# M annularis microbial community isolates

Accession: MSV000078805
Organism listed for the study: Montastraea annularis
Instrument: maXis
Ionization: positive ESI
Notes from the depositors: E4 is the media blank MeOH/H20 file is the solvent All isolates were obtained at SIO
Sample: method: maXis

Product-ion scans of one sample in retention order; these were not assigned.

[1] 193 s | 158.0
98.0 = 40; 106.8 = 35;
107.0 = 37; 107.0 = 100;
116.0 = 37; 116.9 = 16;
117.0 = 50; 117.1 = 29;
120.0 = 30; 120.9 = 62;
125.0 = 38; 125.0 = 38;
127.1 = 28; 134.0 = 71;
134.1 = 11; 134.5 = 31;
134.9 = 23; 135.1 = 30;
139.0 = 30; 140.6 = 31;
143.0 = 56; 144.0 = 15;
146.0 = 32; 153.0 = 26;
158.0 = 29

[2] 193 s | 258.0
103.1 = 23; 110.3 = 27;
117.1 = 26; 124.1 = 24;
133.8 = 20; 134.0 = 20;
140.9 = 21; 145.1 = 20;
147.1 = 25; 149.7 = 22;
159.9 = 23; 166.2 = 23;
168.9 = 20; 173.0 = 19;
178.0 = 21; 184.1 = 29;
186.9 = 21; 194.4 = 32;
198.9 = 20; 205.7 = 25;
216.9 = 31; 232.4 = 22;
232.9 = 19; 234.6 = 27;
234.9 = 100; 236.0 = 56;
236.6 = 20; 237.1 = 22;
238.4 = 28; 239.2 = 21;
240.2 = 38; 244.0 = 20;
250.9 = 19; 254.0 = 27;
257.6 = 21; 258.0 = 20

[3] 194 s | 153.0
95.1 = 45; 110.0 = 48;
116.9 = 89; 128.0 = 40;
134.9 = 100; 149.0 = 40;
153.0 = 38

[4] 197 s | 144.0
98.0 = 40; 98.0 = 39;
100.1 = 41; 104.0 = 44;
107.0 = 52; 122.0 = 33;
122.1 = 51; 122.1 = 12;
123.5 = 55; 124.0 = 29;
125.0 = 100; 126.0 = 35;
133.1 = 33; 134.0 = 60;
134.6 = 24

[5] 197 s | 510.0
122.2 = 75; 126.6 = 99;
205.1 = 60; 215.1 = 75;
245.2 = 75; 304.1 = 75;
327.2 = 61; 328.2 = 88;
333.8 = 71; 343.9 = 72;
349.4 = 71; 357.9 = 71;
367.8 = 62; 385.8 = 83;
402.8 = 61; 410.2 = 58;
413.3 = 58; 429.2 = 57;
438.3 = 64; 444.8 = 76;
451.0 = 69; 455.5 = 75;
460.5 = 61; 462.3 = 81;
467.5 = 64; 468.9 = 81;
471.0 = 74; 471.3 = 62;
471.7 = 60; 481.2 = 65;
485.3 = 85; 494.2 = 62;
501.0 = 100; 507.1 = 64;
508.3 = 61; 510.2 = 89

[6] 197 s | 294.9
138.1 = 11; 138.2 = 9;
143.1 = 9; 150.1 = 10;
169.6 = 10; 170.1 = 10;
175.1 = 9; 175.6 = 9;
177.6 = 10; 185.1 = 11;
188.6 = 9; 206.1 = 15;
215.1 = 30; 215.6 = 9;
220.6 = 9; 224.1 = 51;
224.6 = 33; 230.9 = 9;
232.9 = 16; 233.1 = 100;
233.6 = 17; 234.1 = 14;
235.1 = 9; 235.2 = 10;
242.1 = 60; 242.6 = 27;
243.1 = 9; 244.1 = 10;
251.1 = 9; 263.1 = 13;
263.1 = 9; 272.1 = 9;
272.6 = 10; 273.1 = 10;
281.6 = 19; 294.9 = 14

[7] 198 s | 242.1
97.3 = 7; 107.1 = 7;
144.1 = 8; 153.6 = 9;
154.1 = 8; 172.9 = 7;
176.1 = 7; 176.9 = 8;
178.1 = 7; 179.1 = 7;
181.1 = 8; 185.0 = 8;
188.1 = 7; 189.1 = 8;
190.1 = 8; 195.1 = 8;
197.1 = 8; 200.6 = 8;
203.6 = 8; 206.1 = 14;
206.6 = 8; 207.6 = 7;
215.1 = 12; 215.6 = 12;
224.1 = 63; 224.4 = 7;
224.6 = 9; 228.6 = 7;
230.9 = 13; 231.1 = 8;
233.1 = 100; 233.3 = 8;
234.1 = 8; 236.7 = 9;
240.2 = 11; 242.1 = 31

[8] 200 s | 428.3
127.1 = 79; 158.1 = 65;
159.1 = 73; 187.1 = 83;
205.4 = 62; 216.5 = 62;
287.4 = 75; 288.9 = 65;
308.4 = 58; 322.9 = 56;
330.4 = 58; 332.9 = 75;
333.9 = 63; 337.0 = 61;
340.4 = 72; 345.6 = 62;
349.9 = 65; 350.3 = 56;
352.6 = 75; 354.0 = 72;
355.3 = 66; 357.9 = 72;
358.9 = 85; 364.9 = 72;
367.0 = 75; 382.9 = 100;
384.1 = 76; 387.3 = 58;
394.0 = 70; 398.9 = 61;
404.7 = 65; 405.8 = 63;
407.2 = 66; 414.2 = 58;
421.9 = 75; 422.3 = 62

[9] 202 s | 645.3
173.1 = 9; 234.1 = 8;
272.9 = 10; 383.3 = 9;
393.0 = 9; 397.7 = 12;
417.8 = 14; 461.3 = 9;
464.9 = 11; 475.2 = 12;
475.3 = 7; 510.2 = 7;
520.3 = 9; 552.1 = 11;
554.7 = 12; 565.8 = 8;
569.3 = 8; 569.8 = 8;
572.8 = 9; 582.7 = 14;
585.1 = 9; 587.0 = 10;
587.9 = 9; 599.1 = 9;
614.7 = 8; 621.3 = 8;
628.9 = 8; 630.4 = 8;
633.5 = 8; 642.9 = 9;
643.2 = 9; 643.3 = 8;
643.4 = 10; 645.3 = 100;
645.4 = 7; 645.4 = 10

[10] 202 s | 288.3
105.1 = 13; 115.1 = 14;
134.8 = 10; 141.5 = 12;
151.6 = 12; 176.9 = 11;
207.6 = 14; 218.4 = 13;
221.9 = 10; 222.9 = 16;
235.0 = 11; 236.1 = 10;
239.4 = 11; 240.9 = 14;
242.9 = 12; 245.9 = 12;
246.9 = 10; 252.9 = 10;
253.0 = 12; 253.6 = 12;
254.1 = 25; 255.1 = 10;
257.4 = 12; 259.1 = 11;
259.9 = 12; 262.7 = 10;
265.1 = 16; 267.1 = 10;
269.4 = 12; 269.9 = 14;
275.9 = 12; 278.1 = 16;
279.4 = 14; 286.3 = 12;
288.3 = 100; 288.3 = 9

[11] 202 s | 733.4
123.0 = 16; 169.1 = 24;
175.3 = 20; 189.1 = 13;
286.2 = 15; 329.2 = 20;
377.2 = 22; 384.7 = 22;
390.1 = 20; 414.7 = 18;
415.1 = 12; 418.8 = 12;
424.3 = 15; 425.3 = 19;
428.8 = 15; 429.9 = 17;
439.9 = 14; 449.2 = 15;
588.3 = 23; 606.8 = 29;
620.5 = 18; 632.7 = 20;
636.7 = 23; 637.7 = 20;
638.2 = 18; 662.5 = 14;
665.2 = 15; 713.5 = 18;
717.3 = 14; 719.2 = 17;
729.4 = 15; 731.4 = 15;
731.4 = 15; 733.3 = 18;
733.4 = 100; 733.7 = 13

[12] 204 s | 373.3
141.1 = 21; 185.9 = 22;
195.1 = 28; 196.0 = 24;
246.1 = 18; 249.1 = 17;
263.4 = 18; 273.4 = 18;
288.0 = 18; 290.9 = 21;
300.9 = 26; 312.2 = 21;
312.9 = 19; 313.8 = 20;
316.8 = 19; 318.9 = 18;
321.1 = 18; 326.9 = 21;
328.0 = 19; 332.9 = 27;
336.9 = 39; 338.9 = 21;
346.1 = 24; 347.9 = 21;
350.1 = 21; 350.9 = 26;
351.0 = 18; 354.9 = 100;
355.3 = 25; 356.9 = 27;
361.9 = 27; 364.3 = 23;
364.7 = 19; 366.4 = 24;
368.9 = 21; 369.1 = 19

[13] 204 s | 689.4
194.1 = 50; 213.1 = 39;
267.2 = 46; 323.3 = 27;
417.2 = 31; 424.8 = 33;
446.1 = 36; 466.1 = 33;
479.8 = 47; 498.3 = 34;
501.3 = 27; 512.8 = 29;
525.9 = 42; 547.0 = 45;
548.8 = 36; 562.8 = 35;
565.3 = 28; 572.2 = 28;
581.7 = 30; 589.8 = 34;
596.3 = 34; 596.8 = 33;
608.3 = 50; 609.7 = 27;
610.9 = 41; 614.1 = 30;
619.8 = 31; 626.7 = 39;
644.4 = 35; 651.7 = 40;
658.2 = 37; 673.7 = 31;
679.3 = 39; 686.4 = 31;
687.4 = 69; 689.4 = 100

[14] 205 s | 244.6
123.2 = 56; 143.0 = 43;
145.1 = 58; 155.0 = 45;
159.0 = 51; 163.0 = 54;
163.1 = 57; 171.6 = 61;
177.0 = 64; 184.0 = 46;
189.4 = 43; 189.8 = 44;
191.1 = 51; 191.6 = 55;
200.6 = 64; 201.1 = 55;
202.0 = 43; 202.9 = 56;
203.9 = 48; 205.5 = 58;
206.6 = 58; 212.9 = 100;
218.7 = 58; 221.9 = 55;
224.5 = 71; 226.9 = 61;
231.4 = 45; 232.6 = 55;
233.1 = 56; 235.6 = 57;
236.1 = 43; 239.9 = 59;
240.9 = 59; 243.1 = 43;
244.3 = 80; 244.3 = 51

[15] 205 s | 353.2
101.1 = 16; 141.9 = 17;
155.1 = 17; 157.3 = 20;
208.1 = 17; 230.9 = 15;
243.9 = 16; 248.0 = 15;
248.9 = 15; 254.0 = 15;
254.6 = 20; 259.6 = 19;
259.9 = 15; 260.9 = 19;
261.9 = 21; 263.6 = 22;
269.9 = 23; 272.9 = 15;
284.9 = 17; 290.9 = 15;
295.7 = 21; 296.9 = 15;
300.9 = 16; 309.9 = 21;
310.9 = 17; 319.6 = 18;
320.9 = 18; 321.9 = 16;
323.9 = 16; 327.9 = 15;
329.6 = 34; 330.1 = 18;
334.9 = 16; 339.1 = 16;
351.2 = 17; 353.2 = 100

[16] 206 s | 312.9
96.2 = 13; 100.1 = 10;
114.0 = 11; 157.3 = 11;
165.1 = 10; 165.6 = 11;
167.6 = 10; 170.1 = 10;
194.6 = 10; 200.6 = 10;
226.4 = 10; 229.1 = 11;
235.8 = 10; 243.1 = 11;
244.6 = 13; 245.1 = 13;
245.1 = 16; 248.9 = 13;
252.9 = 10; 253.6 = 100;
254.1 = 41; 259.9 = 10;
262.7 = 11; 263.1 = 10;
263.4 = 11; 273.2 = 10;
276.6 = 12; 276.9 = 34;
282.4 = 11; 291.6 = 11;
291.9 = 13; 292.6 = 12;
294.9 = 25; 295.9 = 13;
301.9 = 12; 312.9 = 35

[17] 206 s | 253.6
133.6 = 14; 146.0 = 13;
148.7 = 14; 159.6 = 15;
170.6 = 13; 171.1 = 16;
173.0 = 16; 175.0 = 15;
204.9 = 15; 209.0 = 14;
211.4 = 14; 214.9 = 14;
216.9 = 43; 218.9 = 17;
220.6 = 14; 228.1 = 13;
229.6 = 17; 230.9 = 16;
231.1 = 16; 232.9 = 31;
233.2 = 13; 235.0 = 100;
235.9 = 13; 236.0 = 31;
237.9 = 13; 239.9 = 21;
240.9 = 14; 244.0 = 14;
244.6 = 49; 244.7 = 16;
245.1 = 14; 247.6 = 14;
248.9 = 44; 249.4 = 15;
250.6 = 17; 253.6 = 79

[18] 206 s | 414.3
114.3 = 39; 188.6 = 46;
248.6 = 49; 264.3 = 54;
278.9 = 41; 288.9 = 46;
291.8 = 56; 319.8 = 41;
319.9 = 46; 320.9 = 100;
324.3 = 39; 332.9 = 84;
334.9 = 47; 337.9 = 46;
338.3 = 40; 339.2 = 43;
343.9 = 53; 348.9 = 46;
354.9 = 50; 363.9 = 54;
366.2 = 39; 369.0 = 42;
370.8 = 40; 370.9 = 42;
371.1 = 46; 371.5 = 50;
378.7 = 40; 378.8 = 56;
381.3 = 50; 387.4 = 41;
388.2 = 43; 390.9 = 46;
394.9 = 82; 396.9 = 39;
404.9 = 40; 414.3 = 38

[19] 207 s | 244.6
98.0 = 37; 114.0 = 43;
169.1 = 54; 172.6 = 58;
176.9 = 57; 177.9 = 48;
191.1 = 81; 192.5 = 46;
194.9 = 58; 195.1 = 51;
198.2 = 43; 200.6 = 97;
201.9 = 35; 202.6 = 50;
204.7 = 42; 207.1 = 35;
208.4 = 46; 209.1 = 52;
209.7 = 45; 210.2 = 100;
211.1 = 38; 211.6 = 43;
211.9 = 50; 212.9 = 46;
215.0 = 36; 220.1 = 44;
222.9 = 44; 230.9 = 87;
231.2 = 50; 231.4 = 53;
239.9 = 40; 240.4 = 52;
240.9 = 44; 244.3 = 50;
244.6 = 37; 244.9 = 39

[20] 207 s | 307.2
121.1 = 33; 123.5 = 41;
177.5 = 47; 184.0 = 46;
185.9 = 35; 214.9 = 37;
216.9 = 35; 217.7 = 36;
222.9 = 44; 223.9 = 33;
231.9 = 44; 233.1 = 36;
238.9 = 38; 239.6 = 43;
239.9 = 38; 243.1 = 50;
244.8 = 41; 245.1 = 32;
246.9 = 42; 251.9 = 35;
251.9 = 100; 254.9 = 34;
260.9 = 41; 261.9 = 36;
269.1 = 34; 269.9 = 85;
274.9 = 49; 286.9 = 44;
286.9 = 32; 290.1 = 35;
290.9 = 37; 299.0 = 43;
305.2 = 48; 305.3 = 38;
305.7 = 43; 307.2 = 72

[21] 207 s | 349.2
213.7 = 16; 232.9 = 15;
240.4 = 16; 250.9 = 12;
262.4 = 16; 269.9 = 13;
271.9 = 16; 275.9 = 16;
276.3 = 20; 282.4 = 16;
282.9 = 18; 284.5 = 17;
288.9 = 13; 290.9 = 16;
293.1 = 14; 293.9 = 16;
297.9 = 14; 298.4 = 15;
299.9 = 13; 300.4 = 15;
302.9 = 12; 310.9 = 14;
318.5 = 13; 320.9 = 28;
323.5 = 20; 325.0 = 14;
325.2 = 12; 325.9 = 15;
326.9 = 17; 327.4 = 13;
329.9 = 18; 336.1 = 16;
338.9 = 18; 347.2 = 72;
347.3 = 12; 349.2 = 100

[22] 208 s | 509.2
225.2 = 40; 269.1 = 37;
336.9 = 33; 357.9 = 37;
361.4 = 43; 368.9 = 38;
381.3 = 40; 384.2 = 34;
390.8 = 51; 391.2 = 39;
402.8 = 33; 407.5 = 45;
410.8 = 79; 411.9 = 41;
413.4 = 34; 415.2 = 34;
419.8 = 46; 428.4 = 38;
432.3 = 38; 433.2 = 32;
433.3 = 35; 437.3 = 37;
438.9 = 31; 439.3 = 38;
439.5 = 40; 456.8 = 34;
458.8 = 46; 459.3 = 33;
484.2 = 37; 490.1 = 36;
493.2 = 37; 493.8 = 43;
506.2 = 35; 506.3 = 33;
507.3 = 36; 509.2 = 100

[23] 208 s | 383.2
207.1 = 48; 213.9 = 37;
232.9 = 37; 251.1 = 36;
252.1 = 36; 273.8 = 37;
285.8 = 61; 288.6 = 56;
290.9 = 43; 294.0 = 42;
294.9 = 36; 298.9 = 45;
320.9 = 42; 321.7 = 42;
322.4 = 39; 322.9 = 44;
328.9 = 42; 331.2 = 100;
332.2 = 38; 334.9 = 40;
338.2 = 44; 340.9 = 38;
341.2 = 37; 342.0 = 37;
342.9 = 49; 350.9 = 42;
354.9 = 46; 359.3 = 36;
359.9 = 58; 362.9 = 37;
365.2 = 66; 366.8 = 50;
368.9 = 42; 381.2 = 80;
381.3 = 36; 383.2 = 54

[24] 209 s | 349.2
164.9 = 36; 185.1 = 48;
207.1 = 33; 213.9 = 46;
221.9 = 48; 222.4 = 45;
242.1 = 45; 249.3 = 43;
251.9 = 52; 254.9 = 32;
255.0 = 40; 260.9 = 54;
261.1 = 33; 271.9 = 45;
282.9 = 35; 287.0 = 35;
290.9 = 34; 292.1 = 34;
294.9 = 32; 297.9 = 42;
299.9 = 38; 300.4 = 39;
302.9 = 35; 311.9 = 40;
313.5 = 38; 313.9 = 33;
314.9 = 34; 318.4 = 32;
320.5 = 54; 320.9 = 48;
321.9 = 40; 324.0 = 45;
329.4 = 39; 332.5 = 46;
347.2 = 47; 349.2 = 100

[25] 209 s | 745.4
110.7 = 26; 246.2 = 18;
249.1 = 24; 257.2 = 18;
373.0 = 26; 385.2 = 25;
390.0 = 40; 436.2 = 16;
449.2 = 19; 460.8 = 37;
494.8 = 21; 495.8 = 40;
513.8 = 18; 554.9 = 19;
567.9 = 19; 590.7 = 22;
593.3 = 21; 604.8 = 24;
640.3 = 21; 654.2 = 23;
659.9 = 22; 662.7 = 19;
680.7 = 29; 682.7 = 29;
686.4 = 27; 703.4 = 22;
722.3 = 21; 727.7 = 19;
729.4 = 23; 731.7 = 24;
739.4 = 23; 741.8 = 27;
742.9 = 25; 745.3 = 19;
745.4 = 100; 745.5 = 24

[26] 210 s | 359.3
138.1 = 9; 170.3 = 10;
194.9 = 8; 200.4 = 9;
204.9 = 9; 212.5 = 8;
224.2 = 8; 252.2 = 18;
254.9 = 9; 262.0 = 8;
262.4 = 18; 271.9 = 10;
272.1 = 12; 272.9 = 11;
273.4 = 11; 280.4 = 8;
281.4 = 10; 288.8 = 9;
290.9 = 18; 297.9 = 8;
298.2 = 43; 300.2 = 9;
304.9 = 10; 307.4 = 9;
310.4 = 8; 311.9 = 8;
312.9 = 8; 329.9 = 9;
331.7 = 10; 332.9 = 9;
337.6 = 10; 339.4 = 10;
342.3 = 12; 343.0 = 9;
349.0 = 9; 359.3 = 100

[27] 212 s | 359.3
100.8 = 23; 121.1 = 20;
160.7 = 21; 234.9 = 24;
243.9 = 19; 252.2 = 19;
253.4 = 24; 260.1 = 23;
269.9 = 20; 271.9 = 25;
272.1 = 23; 272.6 = 24;
272.9 = 23; 286.9 = 23;
289.9 = 20; 297.9 = 27;
298.2 = 28; 299.2 = 35;
302.2 = 20; 306.9 = 20;
316.2 = 20; 320.7 = 21;
323.4 = 26; 329.4 = 23;
329.9 = 65; 330.9 = 27;
331.9 = 19; 337.9 = 21;
338.9 = 27; 341.9 = 31;
342.3 = 28; 348.2 = 21;
353.9 = 22; 357.3 = 20;
359.1 = 27; 359.3 = 100

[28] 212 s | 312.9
147.1 = 27; 176.0 = 28;
179.2 = 27; 203.5 = 30;
214.9 = 24; 224.9 = 30;
228.0 = 24; 228.9 = 23;
229.2 = 26; 232.9 = 28;
258.9 = 25; 260.9 = 32;
262.9 = 32; 264.4 = 34;
265.1 = 29; 272.9 = 26;
274.6 = 39; 274.9 = 29;
276.4 = 26; 276.9 = 37;
277.9 = 32; 278.9 = 37;
281.4 = 43; 282.9 = 32;
292.1 = 23; 292.9 = 26;
294.9 = 100; 295.9 = 45;
296.2 = 30; 296.9 = 55;
299.9 = 66; 300.4 = 34;
303.9 = 24; 311.3 = 25;
312.9 = 66; 313.1 = 34

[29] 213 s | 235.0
95.3 = 19; 102.4 = 18;
125.8 = 18; 138.1 = 15;
165.0 = 16; 174.9 = 16;
182.9 = 21; 188.0 = 16;
189.1 = 16; 191.9 = 17;
192.9 = 17; 193.9 = 22;
194.9 = 17; 195.0 = 21;
198.9 = 32; 200.9 = 15;
201.7 = 19; 202.6 = 18;
205.5 = 20; 205.9 = 20;
206.5 = 17; 207.1 = 22;
210.0 = 40; 213.0 = 23;
215.1 = 17; 216.0 = 20;
216.9 = 59; 219.4 = 16;
222.6 = 21; 223.6 = 20;
229.4 = 17; 230.9 = 21;
232.1 = 16; 232.4 = 24;
235.0 = 100; 235.2 = 30

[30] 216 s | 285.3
116.0 = 37; 150.1 = 40;
152.4 = 38; 176.0 = 46;
184.9 = 41; 197.5 = 42;
202.5 = 41; 206.9 = 55;
215.9 = 45; 222.5 = 49;
227.1 = 44; 228.9 = 45;
230.9 = 46; 233.1 = 36;
233.9 = 67; 242.9 = 55;
242.9 = 88; 244.3 = 36;
244.9 = 100; 251.1 = 41;
251.9 = 45; 252.4 = 58;
252.6 = 39; 254.0 = 42;
260.9 = 39; 261.0 = 40;
261.0 = 45; 261.9 = 58;
262.9 = 40; 269.9 = 83;
270.4 = 56; 270.9 = 55;
271.4 = 40; 274.1 = 40;
274.9 = 54; 285.3 = 62
